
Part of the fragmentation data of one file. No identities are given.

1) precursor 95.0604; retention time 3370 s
[95.0603] 999; [68.0495] 31
